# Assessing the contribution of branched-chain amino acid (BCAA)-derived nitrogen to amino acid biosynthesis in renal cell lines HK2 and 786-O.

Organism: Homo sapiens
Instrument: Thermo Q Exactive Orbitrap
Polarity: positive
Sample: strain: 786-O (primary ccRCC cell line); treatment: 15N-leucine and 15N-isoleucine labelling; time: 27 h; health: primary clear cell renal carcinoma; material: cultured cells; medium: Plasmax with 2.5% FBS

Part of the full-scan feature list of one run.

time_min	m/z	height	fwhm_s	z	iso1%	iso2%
1.17	144.982	9.6e6	80	1	4	44
1.40	636.479	4.1e6	9	2	88	-
1.42	391.283	2.2e7	10	1	24	-
1.42	549.415	5.3e6	8	2	67	-
1.42	491.373	4.6e6	10	2	51	-
1.42	578.436	4.3e6	10	2	66	-
1.42	607.457	4.2e6	9	2	63	-
1.42	462.352	3.8e6	11	2	47	-
1.45	656.492	1.9e7	10	1	35	-
1.45	714.534	1.4e7	10	1	43	8
1.45	630.230	5.6e6	11	2	51	-
1.45	628.460	5.6e6	10	1	27	-
1.45	520.394	4.9e6	10	2	58	-
1.45	748.539	4.4e6	10	1	34	-
1.45	730.530	4.2e6	11	1	52	-
1.47	540.409	2.9e7	10	1	27	5
1.47	598.451	2.4e7	10	1	32	5
1.47	674.502	1.6e7	10	1	39	9
1.47	732.545	1.4e7	10	1	43	-
1.47	658.471	1.1e7	10	1	45	-
1.47	674.466	9.6e6	11	1	43	-
1.47	615.555	8.7e6	9	3	69	-
1.47	614.445	8.2e6	10	1	49	-
1.47	630.398	8.1e6	10	-	-	-
1.47	570.419	7.9e6	10	1	26	-
1.47	716.512	7.7e6	11	1	42	16
1.47	622.892	7.5e6	11	3	73	-
1.47	600.880	7.1e6	8	3	60	-
1.47	593.375	7.1e6	10	3	85	-
1.47	637.568	6.0e6	11	3	86	-
1.47	644.905	5.9e6	11	3	91	-
1.47	702.496	5.4e6	9	1	33	-
1.47	732.508	5.2e6	11	1	43	-
1.47	586.943	5.1e6	12	-	-	-
1.47	580.511	5.0e6	9	-	-	-
1.47	599.522	4.9e6	10	-	-	-
1.47	672.486	4.3e6	10	1	68	-
1.47	593.232	4.3e6	11	-	-	-
1.47	660.486	4.3e6	10	1	35	-
1.47	659.748	4.1e6	13	-	-	-
1.47	666.918	4.0e6	10	3	81	-
1.47	734.522	4.0e6	13	1	41	-
1.47	593.089	3.9e6	9	-	-	-
1.47	682.428	3.9e6	10	-	-	-
1.47	605.955	3.7e6	10	-	-	-
1.47	708.643	3.5e6	8	-	-	-
1.47	600.712	3.5e6	13	3	145	-
1.47	630.063	3.5e6	10	-	-	-
1.47	615.388	3.5e6	10	3	148	-
1.49	482.368	3.1e7	10	1	26	-
1.49	616.461	2.4e7	9	1	33	8
1.49	586.414	2.0e7	9	1	30	-
1.49	600.430	1.8e7	10	1	35	-
1.49	630.440	1.3e7	10	1	32	-
1.49	512.378	1.1e7	11	1	28	-
1.49	632.456	9.3e6	9	1	29	-
1.49	690.497	9.2e6	10	1	37	-
1.49	644.455	9.0e6	10	1	34	-
1.49	660.451	5.9e6	10	1	43	-
1.49	608.217	5.8e6	10	3	97	-
1.49	652.243	5.8e6	9	3	72	-
1.49	688.482	5.7e6	10	1	42	-
1.49	572.434	5.2e6	10	1	28	-
1.49	637.401	5.2e6	10	3	144	-
1.49	593.542	5.1e6	10	3	65	-
1.49	659.581	5.1e6	10	3	68	-
1.49	578.867	5.0e6	8	3	90	-
1.49	622.725	4.7e6	9	3	161	-
1.49	718.492	4.6e6	9	1	51	-
1.49	586.204	4.5e6	10	3	73	-
1.49	526.394	4.5e6	10	1	29	-
1.49	608.050	4.4e6	9	-	-	-
1.49	568.075	4.1e6	9	-	-	-
1.49	644.738	4.0e6	9	3	156	-
1.49	605.811	4.0e6	9	-	-	-
1.49	629.397	3.9e6	6	-	-	-
1.49	704.513	3.7e6	10	1	41	-
1.49	611.957	3.7e6	9	-	-	-
1.49	612.101	3.7e6	10	-	-	-
1.49	630.969	3.7e6	14	-	-	-
1.49	637.115	3.6e6	10	-	-	-
1.49	624.679	3.6e6	10	-	-	-
1.49	618.533	3.5e6	9	-	-	-
1.49	602.445	3.4e6	12	1	36	-
1.49	682.228	3.4e6	8	-	-	-
1.51	542.388	3.5e7	10	1	28	5
1.51	498.362	3.0e7	10	1	31	-
1.51	500.378	2.9e7	10	1	26	-
1.51	558.420	2.8e7	10	1	27	6
1.51	424.326	2.8e7	12	1	23	-
1.51	454.336	2.7e7	10	1	22	-
1.51	528.373	2.5e7	10	1	32	-
1.51	558.384	1.7e7	10	1	31	-
1.51	572.399	1.6e7	9	1	30	-
1.51	556.404	1.5e7	9	1	34	-
1.51	616.425	1.1e7	11	1	40	-
1.51	385.049	1.1e7	10	1	13	87
1.51	574.415	1.0e7	12	1	27	-
1.51	602.409	8.0e6	10	1	30	-
1.51	468.352	8.0e6	10	1	30	-
1.51	588.394	7.0e6	10	1	28	-
1.51	630.564	6.5e6	10	-	-	-
1.51	646.435	6.1e6	9	1	31	-
1.51	514.394	5.2e6	12	1	26	-
1.51	580.653	5.1e6	8	-	-	-
1.51	422.237	4.9e6	9	-	-	-
1.51	599.379	4.6e6	11	-	-	-
1.51	571.529	4.6e6	9	3	65	-
1.51	618.440	4.5e6	15	1	28	25
1.51	528.407	4.4e6	10	-	-	-
1.51	470.367	4.3e6	10	-	-	-
1.51	426.342	4.2e6	12	-	-	-
1.51	632.419	3.8e6	10	-	-	-
1.51	578.699	3.7e6	8	3	122	-
1.51	631.112	3.5e6	10	3	116	-
1.53	327.007	8.7e7	15	1	9	93
1.53	484.347	3.8e7	10	1	26	-
1.53	440.321	3.6e7	10	1	23	-
1.53	442.336	3.6e7	10	1	25	-
1.53	470.331	3.0e7	10	1	26	-
1.53	331.001	2.8e7	15	1	10	10
1.53	394.206	2.1e7	10	1	20	-
1.53	500.342	2.1e7	10	1	25	-
1.53	514.357	2.1e7	10	1	30	-
1.53	366.284	1.7e7	10	1	19	-
1.53	544.368	1.2e7	9	1	26	-
1.53	516.373	1.1e7	10	1	26	-
1.53	530.352	9.5e6	10	1	26	-
1.53	452.248	8.2e6	9	1	21	-
1.53	98.984	8.1e6	6	-	-	-
1.53	560.399	5.2e6	10	1	29	-
1.53	399.161	5.1e6	11	-	-	-
1.53	487.080	3.7e6	10	-	-	-
1.55	426.305	4.7e7	9	1	20	3
1.55	384.295	4.1e7	9	1	20	-
1.55	456.316	2.6e7	10	1	26	-
1.55	424.217	1.5e7	9	1	20	-
1.55	429.172	1.4e7	10	1	19	-
1.55	410.310	1.4e7	10	1	20	-
1.55	458.332	8.7e6	10	1	25	-
1.55	250.999	7.9e6	15	-	-	-
1.55	457.203	7.2e6	9	1	25	-
1.55	352.268	6.6e6	10	-	-	-
1.55	574.379	5.7e6	9	1	27	-
1.55	502.358	5.4e6	11	1	31	-
1.57	412.289	3.8e7	9	1	22	10
1.57	442.300	2.7e7	10	1	22	-
1.57	396.295	2.5e7	11	1	20	-
1.57	486.326	1.5e7	10	1	22	-
1.57	338.253	1.5e7	10	1	20	-
1.57	650.394	8.9e6	10	2	63	-
1.57	696.435	8.7e6	10	1	37	-
1.57	628.381	8.5e6	10	2	59	-
1.57	367.268	8.3e6	10	-	-	-
1.57	400.290	5.7e6	9	-	-	-
1.57	740.461	5.6e6	10	1	33	-
1.57	694.419	5.3e6	13	2	67	-
1.59	273.065	4.6e7	9	1	10	30
1.59	309.226	4.2e7	8	1	16	13
1.59	382.279	4.0e7	11	1	19	-
1.59	398.274	3.1e7	9	1	21	-
1.59	324.237	3.1e7	10	1	19	-
1.59	326.253	2.1e7	9	1	18	-
1.59	652.409	1.5e7	10	1	26	-
1.59	648.378	1.1e7	9	1	29	-
1.59	228.195	9.7e6	10	1	16	-
1.59	606.368	9.2e6	12	2	68	-
1.59	562.342	8.9e6	12	2	49	-
1.59	584.355	8.7e6	12	2	65	-
1.59	384.258	8.3e6	10	-	-	-
1.59	672.406	8.3e6	10	2	55	-
1.59	444.316	6.3e6	10	1	21	-
1.59	736.430	5.5e6	9	1	30	-
1.59	428.284	4.5e6	9	-	-	-
1.59	249.133	4.3e6	6	-	-	-
1.59	233.138	4.3e6	9	-	-	-
1.59	716.432	4.2e6	10	2	73	-
1.59	379.248	3.6e6	9	-	-	-
1.62	310.222	3.3e7	9	1	16	-
1.62	564.357	2.6e7	9	1	29	7
1.62	608.384	2.1e7	10	1	27	-
1.62	604.352	1.3e7	9	1	32	-
1.62	187.096	8.7e6	10	-	-	-
1.62	692.404	7.2e6	10	1	34	-
1.62	518.316	6.8e6	11	2	45	-
1.62	386.274	6.6e6	12	-	-	-
1.62	540.329	6.2e6	11	2	59	-
1.62	328.196	4.8e6	9	-	-	-
1.62	474.290	4.2e6	11	2	43	-
1.62	372.222	3.5e6	8	-	-	-
1.64	476.305	4.6e7	8	1	22	4
1.64	520.331	3.7e7	8	1	25	5
1.64	244.190	2.0e7	8	1	13	-
1.64	226.180	1.8e7	8	1	14	-
1.64	245.138	1.7e7	8	1	13	-
1.64	285.130	1.3e7	8	1	12	-
1.64	560.326	1.3e7	9	1	26	-
1.64	251.185	1.1e7	8	1	13	-
1.64	263.148	9.3e6	9	1	15	-
1.64	280.175	6.7e6	8	-	-	-
1.64	358.243	4.5e6	10	-	-	-
1.64	284.170	4.4e6	8	-	-	-
1.64	496.303	4.4e6	10	2	52	-
1.66	432.279	6.3e7	8	1	19	3
1.66	368.263	4.3e7	11	1	21	-
1.66	516.300	1.2e7	8	1	29	-
1.66	296.206	5.8e6	9	-	-	-
1.66	328.232	4.3e6	9	-	-	-
1.68	217.107	9.7e7	6	1	10	-
1.68	388.253	8.2e7	8	1	17	3
1.68	257.099	4.2e7	8	1	10	-
1.68	173.080	3.9e7	8	1	10	-
1.68	252.143	1.9e7	6	1	10	-
1.68	235.117	1.4e7	8	1	11	-
1.68	472.274	1.0e7	8	1	25	-
1.68	314.216	5.3e6	12	-	-	-
1.68	267.180	4.9e6	11	-	-	-
1.68	230.247	3.8e6	8	-	-	-
1.68	270.190	3.6e6	13	-	-	-
1.70	344.227	1.1e8	6	1	14	2
1.70	354.248	4.0e7	8	1	15	2
1.70	343.295	2.5e7	6	1	20	-
1.70	327.200	1.1e7	6	-	-	-
1.70	428.248	9.2e6	8	1	22	-
1.70	253.164	7.4e6	11	-	-	-
1.70	212.164	6.1e6	6	-	-	-
1.70	230.174	4.6e6	6	-	-	-
1.70	490.285	4.3e6	12	-	-	-
1.70	226.143	3.5e6	9	-	-	-
1.72	300.201	9.5e7	6	1	12	-
1.72	283.174	3.2e7	6	1	13	-
1.72	446.259	7.6e6	9	1	21	-
1.72	384.222	7.4e6	8	-	-	-
1.72	340.232	5.3e6	8	-	-	-
1.72	351.199	5.0e6	8	-	-	-
1.72	251.148	3.5e6	6	-	-	-
1.74	239.148	8.4e7	6	1	10	1
1.74	244.165	5.6e7	6	1	11	-
1.74	256.175	3.8e7	6	1	11	4
1.74	358.206	1.6e7	6	1	18	-
1.74	329.217	1.4e7	6	1	17	-
1.74	402.232	1.2e7	6	1	17	-
1.74	266.147	9.8e6	8	-	-	-
1.74	216.170	6.9e6	8	1	17	-
1.74	315.263	5.6e6	6	-	-	-
1.74	214.155	4.2e6	8	-	-	-
1.74	340.196	3.9e6	6	-	-	-
1.74	323.169	3.9e6	6	-	-	-
1.74	372.185	3.8e6	6	-	-	-
1.76	195.122	6.3e7	8	1	8	-
1.76	314.180	1.9e7	6	1	13	-
1.76	230.149	1.7e7	8	1	11	-
1.76	270.154	1.4e7	6	-	-	-
1.76	253.128	1.1e7	6	-	-	-
1.76	287.232	9.5e6	6	1	18	-
1.76	170.117	8.2e6	6	-	-	-
1.76	212.149	6.1e6	8	-	-	-
1.76	264.144	4.1e6	9	-	-	-
1.76	188.128	4.0e6	6	-	-	-
1.76	297.154	3.8e6	6	-	-	-
1.76	261.131	3.8e6	17	-	-	-
1.76	328.160	3.6e6	6	-	-	-
1.76	133.086	3.6e6	9	-	-	-
1.76	272.258	3.6e6	9	-	-	-
1.79	209.102	9.3e6	8	-	-	-
1.79	186.112	6.5e6	19	-	-	-
1.79	294.154	4.6e6	9	-	-	-
1.81	331.233	1.2e7	9	1	15	-
1.81	185.097	9.0e6	9	1	9	-
1.81	110.065	6.2e6	8	-	-	-
1.81	316.136	5.9e6	11	1	12	-
1.83	210.079	1.5e7	9	1	6	4
1.83	246.170	4.8e6	9	-	-	-
1.83	227.175	3.9e6	25	-	-	-
1.87	220.117	4.2e7	9	1	10	-
1.87	242.099	8.6e6	9	-	-	-
1.87	100.075	4.2e6	26	-	-	-
1.87	448.055	3.9e6	8	-	-	-
1.89	196.063	2.8e8	9	1	7	4
1.89	218.045	3.2e7	9	1	6	4
1.89	212.095	2.7e7	16	1	8	4
1.89	299.126	1.5e7	8	1	10	-
1.89	391.119	8.8e6	6	1	13	-
1.89	190.107	7.6e6	18	-	-	-
1.89	194.084	5.6e6	16	-	-	-
1.89	213.090	5.2e6	9	-	-	-
1.89	413.101	5.2e6	6	-	-	-
1.89	160.096	4.6e6	9	-	-	-
1.89	139.050	3.6e6	10	-	-	-
1.91	246.181	4.1e7	9	1	12	-
1.91	171.112	9.4e6	24	1	10	-
1.91	104.070	7.4e6	26	-	-	-
1.91	121.039	4.3e6	10	-	-	-
1.93	232.154	1.0e7	10	1	10	-
1.97	268.994	1.1e7	20	1	6	14
2.00	190.032	3.6e6	24	1	12	-
2.02	172.096	1.2e7	26	1	8	-
2.04	114.091	6.9e6	28	1	7	-
2.04	145.097	6.7e6	25	-	-	-
2.06	151.096	8.3e6	29	-	-	-
2.10	206.138	4.3e6	28	-	-	-
2.12	231.017	8.2e7	15	1	6	14
2.12	252.999	3.0e7	17	1	5	14
2.12	137.009	1.8e7	30	1	5	9
2.14	171.014	6.0e6	16	-	-	-
2.16	303.154	5.3e6	16	1	15	-
2.18	221.027	1.6e7	15	1	6	8
2.22	299.126	4.8e6	11	1	9	-
2.41	144.982	8.7e6	34	1	5	46
2.56	343.295	7.8e6	7	1	21	-
2.56	315.263	5.7e6	6	1	17	-
2.56	239.138	4.9e6	6	1	15	-
2.56	402.232	4.6e6	6	1	16	-
2.58	231.017	1.5e8	6	1	6	14
2.58	326.377	3.5e7	6	1	25	4
2.58	210.079	2.9e7	6	1	7	4
2.58	137.009	2.7e7	6	1	5	10
2.58	287.232	2.0e7	5	1	16	-
2.58	303.154	1.5e7	6	1	14	-
2.58	270.154	1.4e7	6	1	9	6
2.58	314.180	1.4e7	5	1	14	-
2.58	253.127	1.3e7	6	1	10	-
2.58	185.097	1.1e7	6	1	11	-
2.58	171.014	1.1e7	6	-	-	-
2.58	206.138	9.5e6	5	1	9	-
2.58	358.206	9.3e6	5	1	17	-
2.58	170.117	8.2e6	6	1	9	-
2.58	110.065	7.8e6	7	-	-	-
2.58	294.154	7.8e6	5	-	-	-
2.58	105.037	6.7e6	6	-	-	-
2.58	188.128	4.4e6	6	-	-	-
2.58	134.993	4.3e6	6	-	-	-
2.58	194.102	4.1e6	6	1	13	34
2.58	202.180	4.1e6	6	-	-	-
2.58	202.107	4.0e6	7	1	10	-
2.58	124.087	3.9e6	9	-	-	-
2.58	153.003	3.7e6	6	-	-	-
2.58	272.258	3.7e6	6	-	-	-
2.60	426.073	1.6e7	5	1	13	15
2.60	259.128	8.0e6	7	1	12	-
2.60	405.135	7.6e6	6	-	-	-
2.60	102.091	5.5e6	5	-	-	-
2.60	277.139	5.5e6	7	1	12	-
2.60	197.063	5.0e6	7	-	-	-
2.60	97.039	4.0e6	6	-	-	-
2.62	196.063	8.1e8	7	1	6	4
2.62	391.119	1.2e8	6	1	13	7
2.62	242.284	6.8e7	14	1	17	2
2.62	121.039	1.7e7	6	1	7	-
2.62	209.101	1.4e7	7	1	9	-
2.62	213.090	1.3e7	7	-	-	-
2.62	332.330	9.3e6	11	1	26	-
2.62	586.175	6.5e6	6	1	22	-
2.62	307.015	6.3e6	7	-	-	-
2.62	226.128	3.9e6	7	-	-	-
2.64	139.050	1.7e7	8	1	5	-
2.64	608.157	1.4e7	8	1	19	13
2.64	413.101	1.3e7	9	1	15	9
2.64	246.169	1.1e7	9	1	10	-
2.66	299.126	1.4e7	10	1	11	4
2.68	218.045	2.2e7	15	1	7	5
2.68	134.081	4.6e6	9	-	-	-
2.70	158.081	2.0e7	12	1	7	-
2.72	176.091	5.1e7	10	1	8	1
2.72	104.070	4.1e6	23	-	-	-
2.74	261.144	1.2e7	12	1	13	-
2.74	190.107	6.6e6	35	1	10	-
2.74	252.999	4.4e6	14	1	6	-
2.74	188.091	4.2e6	21	-	-	-
2.76	206.102	1.2e7	13	1	9	-
2.79	304.299	2.3e7	22	1	22	2
2.79	302.126	2.0e7	11	1	11	4
2.79	216.170	5.1e6	11	1	10	-
2.83	164.091	2.2e7	10	1	7	-
2.83	146.081	1.2e7	13	1	6	-
2.83	331.233	1.0e7	20	1	17	-
2.83	326.173	4.4e6	15	1	13	-
2.85	160.096	8.0e6	28	1	9	-
2.87	232.154	3.4e7	13	1	12	1
2.87	242.099	1.8e7	14	1	11	-
2.89	220.117	8.0e7	15	1	10	1
2.89	245.112	3.5e7	13	1	11	1
2.89	102.091	3.5e7	6	-	-	-
2.91	218.102	6.5e6	18	1	11	7
2.93	208.117	9.0e7	14	1	9	-
2.93	379.113	4.3e6	14	1	16	5
2.96	357.132	5.1e6	15	1	15	4
2.96	264.050	5.1e6	12	1	7	5
2.96	132.065	3.5e6	17	1	6	-
2.98	254.159	2.7e7	17	1	11	2
3.02	150.112	2.1e7	24	-	-	-
3.04	162.076	2.2e7	17	1	7	1
3.04	279.154	3.4e6	14	1	12	-
3.06	246.180	7.3e7	18	1	11	1
3.06	144.065	3.8e7	17	1	6	1
3.06	180.086	5.2e6	27	1	7	-
3.09	291.154	5.7e6	15	1	14	-
3.11	170.165	6.1e6	13	1	10	-
3.11	182.102	4.4e6	15	1	7	-
3.11	165.075	4.2e6	17	1	8	-
